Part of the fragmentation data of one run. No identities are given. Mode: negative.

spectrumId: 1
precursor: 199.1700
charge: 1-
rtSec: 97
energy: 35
mz_values: [58.9927, 68.9944, 128.9960, 199.1699]
intensity_values: [1, 1, 3, 100]

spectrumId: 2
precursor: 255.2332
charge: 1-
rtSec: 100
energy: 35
mz_values: [255.1209, 255.1762, 255.2332]
intensity_values: [1, 1, 100]

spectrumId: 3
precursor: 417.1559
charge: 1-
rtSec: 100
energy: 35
mz_values: [91.0542, 135.0442]
intensity_values: [5, 100]

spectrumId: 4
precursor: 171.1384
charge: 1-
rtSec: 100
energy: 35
mz_values: [143.1258, 153.0921, 171.1384]
intensity_values: [1, 1, 100]

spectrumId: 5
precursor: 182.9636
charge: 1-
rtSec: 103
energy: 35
mz_values: [91.2431, 112.9601, 182.9638]
intensity_values: [5, 100, 5]

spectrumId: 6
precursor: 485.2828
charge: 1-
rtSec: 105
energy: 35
mz_values: [53.9188, 53.9217, 469.2523, 485.2829]
intensity_values: [1, 5, 1, 100]

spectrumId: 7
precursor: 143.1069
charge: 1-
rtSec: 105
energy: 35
mz_values: [143.0552, 143.0672, 143.1068, 143.1303, 143.1511]
intensity_values: [1, 1, 100, 1, 2]

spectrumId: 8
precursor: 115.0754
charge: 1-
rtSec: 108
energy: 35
mz_values: [59.0125, 68.9945, 69.0334, 71.0127, 71.0490, 85.0283, 115.0755]
intensity_values: [4, 6, 18, 95, 10, 6, 100]

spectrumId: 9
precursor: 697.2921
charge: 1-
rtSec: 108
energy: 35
mz_values: [60.9919]
intensity_values: [100]

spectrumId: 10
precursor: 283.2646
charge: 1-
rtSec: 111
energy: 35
mz_values: [283.1301, 283.2005, 283.2646, 283.3137, 283.3302]
intensity_values: [1, 1, 100, 1, 1]

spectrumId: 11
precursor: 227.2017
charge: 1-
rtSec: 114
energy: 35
mz_values: [209.1664, 227.2016]
intensity_values: [3, 100]

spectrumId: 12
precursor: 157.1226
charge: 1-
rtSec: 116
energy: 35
mz_values: [59.0126, 71.0490, 85.0646, 101.9493, 113.0962, 139.0753, 139.1123, 145.8099, 157.1226]
intensity_values: [1, 1, 1, 1, 10, 3, 1, 1, 100]

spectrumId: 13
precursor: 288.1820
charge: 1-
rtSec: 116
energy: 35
mz_values: [87.0440, 142.1228, 170.1179]
intensity_values: [7, 5, 100]

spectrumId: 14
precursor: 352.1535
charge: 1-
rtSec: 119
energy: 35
mz_values: [62.9629, 80.9735, 151.0158, 352.1534]
intensity_values: [93, 14, 9, 100]

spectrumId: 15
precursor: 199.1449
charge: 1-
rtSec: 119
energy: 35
mz_values: [181.1340]
intensity_values: [100]

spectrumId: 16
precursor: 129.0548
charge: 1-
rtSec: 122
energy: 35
mz_values: [58.9927, 68.9945, 85.0288, 129.0546]
intensity_values: [84, 100, 7, 74]

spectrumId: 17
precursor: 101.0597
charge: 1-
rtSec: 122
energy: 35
mz_values: [57.0334, 59.0126, 59.0491]
intensity_values: [100, 9, 25]

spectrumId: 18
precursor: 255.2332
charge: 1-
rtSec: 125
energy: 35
mz_values: [255.1193, 255.2332, 255.2906]
intensity_values: [1, 100, 1]

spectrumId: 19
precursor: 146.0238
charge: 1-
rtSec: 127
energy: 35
mz_values: [57.0330, 73.0282, 85.0283, 87.0077, 99.0077, 103.0288, 103.0369, 121.0315]
intensity_values: [20, 49, 58, 52, 27, 28, 38, 100]

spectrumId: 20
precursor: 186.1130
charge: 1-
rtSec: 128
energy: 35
mz_values: [97.0648, 125.0962, 142.1228, 186.1130]
intensity_values: [6, 100, 7, 77]

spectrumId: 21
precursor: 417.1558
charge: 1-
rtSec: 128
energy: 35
mz_values: [135.0442]
intensity_values: [100]

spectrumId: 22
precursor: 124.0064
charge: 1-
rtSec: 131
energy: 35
mz_values: [61.9872, 79.9562, 92.1195, 124.0064]
intensity_values: [3, 38, 3, 100]

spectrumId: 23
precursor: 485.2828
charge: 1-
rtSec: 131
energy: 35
mz_values: [53.9187, 53.9216, 469.2495, 485.2829]
intensity_values: [1, 5, 1, 100]

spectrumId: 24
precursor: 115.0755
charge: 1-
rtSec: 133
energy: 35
mz_values: [71.0127, 71.0491, 115.0755]
intensity_values: [8, 2, 100]

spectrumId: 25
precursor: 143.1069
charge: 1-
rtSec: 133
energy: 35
mz_values: [99.0804, 143.1068]
intensity_values: [1, 100]

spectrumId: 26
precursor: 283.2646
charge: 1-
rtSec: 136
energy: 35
mz_values: [283.1273, 283.2007, 283.2646]
intensity_values: [1, 1, 100]

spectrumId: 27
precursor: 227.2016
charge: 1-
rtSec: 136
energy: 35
mz_values: [209.1654, 227.2016]
intensity_values: [1, 100]

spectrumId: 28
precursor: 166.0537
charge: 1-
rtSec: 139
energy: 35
mz_values: [81.9519, 81.9605, 82.9598, 95.1276, 124.0391, 153.0059]
intensity_values: [100, 13, 13, 9, 12, 29]

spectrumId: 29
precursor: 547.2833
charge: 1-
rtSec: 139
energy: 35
mz_values: [53.9216, 485.2829]
intensity_values: [5, 100]

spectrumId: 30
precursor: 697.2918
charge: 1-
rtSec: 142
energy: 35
mz_values: [60.9919, 297.1262]
intensity_values: [100, 5]

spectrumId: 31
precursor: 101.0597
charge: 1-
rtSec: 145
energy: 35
mz_values: [57.0334, 59.0127, 59.0238, 59.0490]
intensity_values: [100, 21, 4, 24]

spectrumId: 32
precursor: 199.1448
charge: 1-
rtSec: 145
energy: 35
mz_values: [128.9959, 181.1341]
intensity_values: [8, 100]

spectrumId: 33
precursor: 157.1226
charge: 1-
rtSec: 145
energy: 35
mz_values: [57.0335, 59.0126, 85.0648, 97.0646, 99.0441, 111.0806, 113.0599, 113.0960, 139.0754, 139.0857, 157.1227]
intensity_values: [1, 1, 1, 1, 1, 1, 4, 3, 1, 1, 100]

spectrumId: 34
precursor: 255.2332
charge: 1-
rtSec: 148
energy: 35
mz_values: [255.1395, 255.1781, 255.1887, 255.2332]
intensity_values: [1, 1, 1, 100]

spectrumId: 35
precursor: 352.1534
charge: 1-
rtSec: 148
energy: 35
mz_values: [62.9629, 80.9735, 151.0157, 352.1536]
intensity_values: [94, 13, 8, 100]

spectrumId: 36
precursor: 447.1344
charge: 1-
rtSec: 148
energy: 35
mz_values: [78.9579, 121.0285, 135.0444, 149.0004, 165.0187, 179.0112, 417.1255, 447.1348]
intensity_values: [5, 19, 2, 3, 21, 1, 1, 100]

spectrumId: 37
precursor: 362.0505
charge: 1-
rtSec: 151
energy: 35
mz_values: [59.0812, 61.9871, 62.9628, 80.9734, 97.0507, 124.0067, 186.1135, 348.1046, 362.0484]
intensity_values: [18, 40, 100, 30, 22, 20, 24, 22, 75]

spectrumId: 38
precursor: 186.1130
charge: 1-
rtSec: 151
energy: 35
mz_values: [97.0647, 125.0962, 142.1228, 186.1130]
intensity_values: [7, 100, 6, 72]

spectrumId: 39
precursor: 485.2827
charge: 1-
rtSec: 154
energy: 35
mz_values: [53.9188, 53.9217, 469.2501, 485.2831]
intensity_values: [1, 5, 1, 100]

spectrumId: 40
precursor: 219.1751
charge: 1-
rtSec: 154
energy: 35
mz_values: [87.0076, 219.1754]
intensity_values: [1, 100]

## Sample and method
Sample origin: Mus musculus
Instrument: Thermo Q Exactive Orbitrap
Study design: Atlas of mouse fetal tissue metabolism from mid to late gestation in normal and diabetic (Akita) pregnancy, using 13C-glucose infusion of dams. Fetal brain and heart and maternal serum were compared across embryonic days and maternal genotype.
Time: embryonic day 10
Health: diabetic pregnancy (hyperglycemic)
Treatment: 13C-glucose infusion of dam for 3 hours
Genotype: Akita diabetic dam
Material: fetal heart
Title: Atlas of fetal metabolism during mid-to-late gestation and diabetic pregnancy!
